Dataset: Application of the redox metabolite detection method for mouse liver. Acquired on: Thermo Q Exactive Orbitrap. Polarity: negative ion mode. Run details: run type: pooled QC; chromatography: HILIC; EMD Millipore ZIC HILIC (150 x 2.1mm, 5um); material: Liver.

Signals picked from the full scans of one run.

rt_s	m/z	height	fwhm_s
542	241.144	5.9e4	4
542	557.144	5.4e4	7
542	368.038	5.1e4	17
542	260.992	5.0e4	3
542	312.172	4.8e4	7
542	169.124	4.7e4	7
542	618.070	4.5e4	15
542	530.073	4.0e4	4
542	280.236	4.0e4	6
542	254.221	4.0e4	4
542	340.204	3.7e4	4
542	419.010	3.6e4	4
542	294.180	3.5e4	4
542	319.048	3.3e4	4
543	381.111	1.5e5	12
543	501.217	1.3e5	14
543	487.201	1.2e5	10
543	190.036	1.1e5	22
543	515.232	9.9e4	7
543	86.001	6.3e4	16
543	224.083	5.7e4	4
543	272.008	4.9e4	4
543	565.037	3.7e4	10
543	392.053	3.6e4	4
543	572.056	3.0e4	4
545	302.035	1.4e5	15
545	432.128	1.1e5	12
545	256.096	9.2e4	12
545	437.020	9.1e4	19
545	721.103	8.6e4	9
545	72.993	8.1e4	13
545	411.984	7.2e4	9
545	375.003	4.8e4	13
545	473.186	4.4e4	15
545	549.060	4.2e4	6
545	535.074	3.8e4	6
545	298.047	3.7e4	4
545	356.976	3.2e4	6
546	201.021	1.8e5	25
546	348.061	1.6e5	14
546	273.000	9.7e4	16
546	277.944	9.5e4	26
546	469.212	6.6e4	10
546	463.002	6.4e4	4
546	304.070	6.2e4	4
546	278.002	6.1e4	15
546	235.121	4.4e4	4
546	239.140	4.3e4	6
546	396.006	4.3e4	7
546	596.086	3.8e4	13
546	200.025	3.8e4	6
546	324.018	3.8e4	6
546	646.051	3.7e4	12
546	661.017	3.7e4	4
546	459.328	3.5e4	4
546	501.048	3.0e4	10
547	251.018	4.5e4	12
548	624.069	8.8e4	6
548	529.086	5.9e4	6
548	294.179	3.7e4	4
548	374.054	3.6e4	6
548	392.052	3.4e4	3
548	224.083	3.3e4	4
548	239.202	2.8e4	4
549	239.060	1.2e5	21
549	418.001	1.2e5	10
549	161.009	7.3e4	15
549	145.123	6.5e4	9
549	458.082	6.0e4	9
549	135.045	5.9e4	88
549	436.025	4.2e4	4
549	234.158	3.8e4	7
549	362.050	3.4e4	4
549	372.067	2.3e4	7
550	286.060	4.6e4	3
550	319.048	3.8e4	4
551	182.009	1.5e5	21
551	125.004	1.3e5	16
551	380.073	4.6e4	6
551	396.020	4.5e4	10
551	247.170	1.9e4	6
552	124.013	1.7e5	9
552	521.034	1.3e5	10
552	166.054	8.1e4	4
552	543.016	6.5e4	9
552	305.213	3.0e4	4
552	523.029	2.6e4	8
552	604.087	2.5e4	7
552	288.918	1.9e4	7
552	339.057	1.8e4	17
554	838.140	8.5e4	12
554	664.109	6.9e4	12
554	109.041	4.6e4	21
554	162.958	4.0e4	14
554	364.991	3.6e4	8
554	564.998	3.4e4	6
554	269.212	3.3e4	4
554	107.050	3.1e4	80
554	152.035	3.0e4	15
554	625.068	2.9e4	12
